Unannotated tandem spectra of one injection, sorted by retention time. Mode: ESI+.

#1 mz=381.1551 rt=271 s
381.1576	1000
364.1814	547
363.1428	734
345.1343	695
335.1511	407
317.1393	878
303.1239	365
299.1281	481
285.1128	375
271.1330	569
257.1173	422
243.1369	374
243.1008	390
229.1221	526
225.1287	373
215.1069	432
213.1276	342
199.1118	336
157.1016	385
145.1017	384
109.0649	358
107.0858	362

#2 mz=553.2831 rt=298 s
205.0861	719
197.0962	732
163.0754	692
151.0758	697
145.0862	953
145.0645	638
137.0595	868
131.0855	659
131.0699	722
123.0807	760
121.1017	671
121.0652	631
119.0859	910
113.0598	623
111.0445	703
109.0649	877
107.0858	822
105.0702	1000
95.0492	969
93.0703	616
83.0492	646
79.0545	651

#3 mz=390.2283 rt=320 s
390.2273	1000
372.2150	49
355.1761	51
355.1384	107
346.2390	46
337.1642	76
337.1320	70
327.1433	58
323.1109	49
309.1339	116
295.1177	76
291.1230	50
277.1080	60
263.1283	42
249.1122	56
220.1338	55
189.0914	45
135.0807	44
109.0652	57
107.0857	73
93.0699	44
85.0288	63

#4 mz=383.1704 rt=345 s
366.1602	750
365.1575	819
348.1509	765
347.1468	573
319.1543	896
305.1385	665
301.1432	833
287.1278	759
273.1483	724
259.1332	1000
245.1176	777
241.1231	787
231.1369	563
217.1218	580
213.1273	744
203.1070	601
199.1124	585
145.1014	624
143.0729	599
133.1015	587
105.0699	558
99.0440	993

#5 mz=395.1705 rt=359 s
395.1671	1000
377.1588	481
359.1862	268
359.1473	403
335.1479	264
331.1546	503
317.1383	396
313.1432	370
299.1275	361
289.1436	300
285.1488	381
285.1132	273
271.1329	389
257.1540	297
253.1224	285
243.1380	329
229.1226	261
225.1284	276
203.1064	318
171.1169	271
164.0706	284
107.0858	282

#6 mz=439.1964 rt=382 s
422.1858	875
404.1768	778
403.1743	736
389.1632	773
361.1674	831
343.1552	1000
325.1433	759
315.1594	724
301.1440	693
297.1490	749
283.1330	875
269.1538	709
241.1238	921
201.0911	677
173.0966	807
171.1165	719
145.1021	726
133.1014	725
123.0809	989
119.0857	773
109.0649	867
105.0701	746

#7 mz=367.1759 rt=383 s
367.1734	1000
349.1671	733
335.1074	409
331.1537	649
321.1699	417
317.1385	385
303.1593	714
289.1436	579
285.1487	432
271.1326	612
257.1536	403
243.1380	558
229.1225	500
201.1275	423
187.1123	397
173.0958	367
159.1169	385
157.1011	398
119.0855	362
117.0912	397
117.0547	425
107.0856	356

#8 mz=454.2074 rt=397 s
447.3469	385
437.1752	668
419.2093	704
419.1621	1000
405.1503	523
401.2043	589
401.1518	517
391.1766	629
387.1412	466
383.1880	347
377.1570	442
373.2036	458
373.1633	503
359.1492	680
355.1539	418
341.1760	464
341.1415	517
313.1436	531
299.1640	383
253.1225	358
184.0733	748
104.1071	725

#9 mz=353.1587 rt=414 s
353.1573	1000
335.1852	146
335.1499	120
303.1589	109
275.1279	144
257.1537	103
257.1168	105
243.1385	136
229.1232	130
215.1071	117
191.1072	103
187.1122	128
186.0847	129
177.0913	104
173.0964	142
159.1174	118
145.1014	132
143.0344	102
133.1013	102
129.0184	195
119.0858	126
93.0702	101

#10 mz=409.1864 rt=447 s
409.1831	1000
391.1734	271
377.1570	289
359.1486	273
345.1715	208
327.1591	193
313.1437	277
299.1277	193
285.1489	241
271.1338	246
253.1229	239
225.1286	199
211.1124	220
183.1170	187
171.1167	188
161.0964	188
159.1173	188
145.1016	203
135.0809	197
123.0807	206
119.0857	190
95.0493	186

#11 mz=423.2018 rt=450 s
423.2045	1000
405.1889	435
391.2229	500
391.1746	274
373.1648	289
345.1709	334
327.1590	388
299.1637	274
285.1487	263
281.1535	267
253.1229	247
239.1438	256
225.1280	250
173.0962	317
171.1168	254
161.0969	262
147.0807	270
133.1011	269
121.1015	256
109.0649	318
105.0701	292
95.0494	253

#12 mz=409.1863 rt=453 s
409.1848	1000
391.1746	250
377.2393	248
359.1481	280
331.1553	467
313.1807	245
313.1446	248
285.1490	335
271.1337	345
253.1230	268
243.1386	253
229.1228	257
173.0960	317
171.1170	272
119.0857	338
109.0648	291
107.0857	282
105.0700	281
101.0599	369
95.0856	294
95.0492	247
83.0494	566

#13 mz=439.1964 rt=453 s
439.1940	1000
361.1644	250
215.1070	200
203.1068	225
177.0910	203
173.0965	212
161.0962	207
159.1172	197
145.1013	250
135.0810	266
133.1015	201
131.0856	212
123.0806	329
121.1014	241
119.0857	256
109.0651	257
107.0858	257
99.0442	196
95.0856	250
95.0492	215
93.0699	246
81.0700	222

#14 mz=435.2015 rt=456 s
435.2057	1000
417.1874	174
371.1848	136
357.1710	149
339.1599	121
311.1624	150
297.1491	140
283.1328	127
279.1370	124
241.1225	122
201.0920	119
157.1006	159
145.1015	127
133.1015	145
123.0807	148
121.1012	138
119.0859	148
109.0650	124
107.0857	126
99.0443	129
93.0699	176
81.0701	141

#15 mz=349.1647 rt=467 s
349.1627	1000
331.1907	553
331.1537	392
313.1798	312
303.1593	297
285.1844	335
285.1487	280
271.1684	345
271.1344	329
257.1542	252
243.1388	364
239.1442	257
229.1231	379
225.1279	253
183.1167	307
173.0962	281
171.1173	263
159.1169	310
157.1016	265
145.1012	330
121.1011	282
119.0858	265

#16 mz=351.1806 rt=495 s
351.1784	1000
333.2063	633
333.1695	701
319.1540	574
301.1794	503
301.1434	525
273.1488	665
245.1544	446
231.1382	552
227.1435	505
217.1226	516
213.1284	463
199.1123	480
175.1120	491
171.1172	534
159.1172	458
157.1013	516
145.1015	464
133.1014	458
119.0857	591
107.0855	464
95.0857	466

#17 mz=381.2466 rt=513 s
381.2481	1000
271.1344	72
243.1387	70
177.1276	133
159.1172	78
157.1013	70
147.0807	80
145.1017	104
133.1015	115
131.0857	73
123.0808	74
121.1013	117
121.0650	92
119.0857	95
109.1011	80
109.0648	84
107.0857	113
105.0702	122
95.0857	132
93.0701	146
81.0702	159
79.0546	87

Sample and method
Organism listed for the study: Coral reef
Preparation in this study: Solid-phase extraction of dissolved organic matter from seawater incubations; LC-MS/MS on Q Exactive; feature-based molecular networking with MZmine2.
Sample: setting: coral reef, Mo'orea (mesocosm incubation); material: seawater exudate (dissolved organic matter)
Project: IIN - Coral Reef Metabolites Moorea
